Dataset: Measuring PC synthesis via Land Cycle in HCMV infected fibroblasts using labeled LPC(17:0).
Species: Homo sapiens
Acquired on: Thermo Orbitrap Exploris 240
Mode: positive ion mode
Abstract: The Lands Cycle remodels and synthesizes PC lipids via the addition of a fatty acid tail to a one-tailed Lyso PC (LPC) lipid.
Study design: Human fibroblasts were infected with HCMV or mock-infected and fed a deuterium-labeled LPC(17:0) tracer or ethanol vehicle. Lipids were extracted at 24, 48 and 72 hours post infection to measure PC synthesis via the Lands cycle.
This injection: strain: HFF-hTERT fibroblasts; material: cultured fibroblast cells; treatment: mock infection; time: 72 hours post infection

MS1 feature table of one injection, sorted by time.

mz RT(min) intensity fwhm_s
886.622 6.65 5.8e4 3
225.043 6.65 5.5e4 4
807.593 6.65 5.4e4 5
355.070 6.65 4.8e4 12
833.527 6.65 4.4e4 6
709.553 6.66 3.9e5 16
638.656 6.66 3.4e5 5
373.044 6.66 1.6e5 3
907.527 6.66 1.5e5 12
624.640 6.66 1.2e5 4
811.545 6.66 9.8e4 7
357.013 6.66 9.8e4 6
401.076 6.66 8.9e4 4
324.986 6.66 8.1e4 4
559.517 6.66 8.0e4 3
354.373 6.66 6.8e4 3
469.329 6.66 6.1e4 12
792.475 6.66 5.6e4 12
741.526 6.66 5.0e4 10
396.332 6.66 4.6e4 15
771.513 6.68 7.6e4 7
1235.799 6.68 7.0e4 3
771.497 6.68 6.7e4 14
762.505 6.69 8.0e4 9
786.600 6.69 5.2e4 14
753.543 6.70 1.6e5 16
404.329 6.70 1.2e5 7
506.433 6.70 1.2e5 3
618.512 6.70 1.1e5 4
928.589 6.70 8.8e4 6
700.490 6.70 7.1e4 7
766.537 6.70 6.3e4 10
638.499 6.70 6.0e4 8
865.568 6.70 5.9e4 7
885.545 6.72 3.6e5 13
876.639 6.72 1.5e5 3
721.460 6.72 1.5e5 5
749.515 6.72 1.2e5 13
999.514 6.72 1.1e5 5
914.576 6.72 9.8e4 5
